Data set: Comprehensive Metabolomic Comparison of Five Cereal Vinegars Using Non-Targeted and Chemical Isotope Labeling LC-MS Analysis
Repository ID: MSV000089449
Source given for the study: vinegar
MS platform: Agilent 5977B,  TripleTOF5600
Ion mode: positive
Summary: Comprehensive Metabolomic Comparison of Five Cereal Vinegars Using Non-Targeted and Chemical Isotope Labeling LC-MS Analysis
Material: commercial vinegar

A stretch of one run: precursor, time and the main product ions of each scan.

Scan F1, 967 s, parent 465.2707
144.1006,100
257.1876,95
70.0670,43
181.1005,35
209.0905,13
359.1210,11
290.0899,10
165.1328,10
160.1386,8
86.0979,7
191.0754,6
178.0836,6
84.0420,6
294.1348,5
283.0970,5
197.1499,4
129.0153,3
125.0263,3
465.2692,3
215.0776,2

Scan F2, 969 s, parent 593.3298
337.1421,100
593.3223,61
450.2344,28
422.2473,16
209.0896,14
355.0657,13
385.1859,8
207.1032,7
191.0802,6
144.1006,5
226.1177,4
390.1913,4
327.1794,4
575.3514,3
84.0426,3
181.1039,3
385.1404,3
320.1226,2
130.0520,2

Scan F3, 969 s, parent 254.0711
153.0214,100
98.9741,93
54.9865,22
71.9522,16
56.9683,11
98.0600,9
66.9901,7
132.9024,7
208.1352,6
54.9925,4
166.1253,4
70.0647,2

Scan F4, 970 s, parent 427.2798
373.2442,100
218.1168,73
285.1539,55
235.1428,54
373.2551,35
409.2637,34
409.2816,30
72.0821,28
268.1745,28
427.2830,26
409.1731,21
154.0912,21
391.2689,21
234.1555,19
409.2159,17
356.2166,16
299.0832,15
284.1713,14
144.0992,14
164.0726,14
187.0762,13
409.3001,13
409.1631,13
356.2317,12
285.1369,11
122.0959,9
95.0488,8
374.2182,8

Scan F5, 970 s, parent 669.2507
669.2459,100
444.1694,25
189.0481,16
190.0666,6
651.3458,4
360.1781,4
341.0128,3
429.1295,1
390.1935,1
70.0688,1

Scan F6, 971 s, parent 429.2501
144.0793,100
171.0892,66
170.0585,44
241.1553,35
253.1350,34
281.1356,31
383.1606,30
298.1436,29
298.1576,26
270.1600,25
411.1453,25
182.0558,25
383.1021,24
284.1808,20
86.0940,18
226.0987,18
213.1647,18
271.0689,15
264.0789,15
72.0844,14
132.0988,14
411.1710,12
383.1297,12
155.0638,11
128.0482,10
72.0791,9
55.0567,9
154.0628,8

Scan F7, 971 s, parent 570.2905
570.2866,100
455.2330,75
342.1465,74
229.1574,20
213.1045,16
185.1022,13
158.0991,12
86.0966,11
156.0853,9
325.1164,9
298.1298,9
185.1137,8
252.1346,8
158.0900,8
224.1464,7
314.1534,7
157.0639,6
130.0641,6
212.1322,5
184.0788,5
196.0680,4
215.1324,4
170.0601,3
143.0813,3
116.0703,3
156.0794,2

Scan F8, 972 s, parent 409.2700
409.2686,100
314.1078,34
391.2661,28
284.1326,27
258.1035,23
391.2312,21
167.0700,18
165.0617,18
391.2047,14
158.9720,13
302.1444,12
295.0141,12
363.0779,7
149.0227,6
294.1022,6
151.0744,4
132.1075,4

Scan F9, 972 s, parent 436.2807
436.2756,100
86.0979,19
157.1014,12
277.1911,9
96.0465,8
316.1445,7
225.1520,6
418.1744,5
285.2144,4
275.2047,4
182.1461,4
347.0963,4
175.0730,4
159.1135,3
271.1689,3
256.0930,3
210.1473,3
182.1654,3
390.1503,3
160.0700,3
70.0679,2
69.0732,2
251.1698,2
165.0695,2
149.0262,1
323.1993,1
305.1705,1
136.0785,1

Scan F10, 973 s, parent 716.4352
716.4310,100
532.3124,65
551.3561,29
254.1510,25
339.2372,20
169.1312,17
367.2332,14
197.1292,9
381.2457,8
438.2529,7
523.3696,7
523.3357,5
438.2871,4
367.2079,4
143.1150,4
325.1956,4
410.2786,4
282.1706,3
336.2020,3
171.1114,3
227.1047,3
486.3189,3
463.2332,3
353.2419,3
418.1397,3
169.0937,3
70.0657,3
271.1699,2

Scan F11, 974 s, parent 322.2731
304.2617,100
286.2534,32
322.2775,27
161.1187,12
202.1691,10
146.0988,10
134.0936,8
160.1095,4
174.1281,3
144.0808,3
131.0725,3
122.1008,3
186.1204,3
154.0620,2
132.0847,2
174.1176,2

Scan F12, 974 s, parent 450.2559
450.2584,100
337.1775,35
238.1112,21
291.1748,12
432.1593,10
120.0739,4
86.0995,4
139.0337,4
337.1461,4
186.0920,4
144.0825,3
70.0695,2
414.1512,1
351.1890,1
219.1534,1
195.0265,1
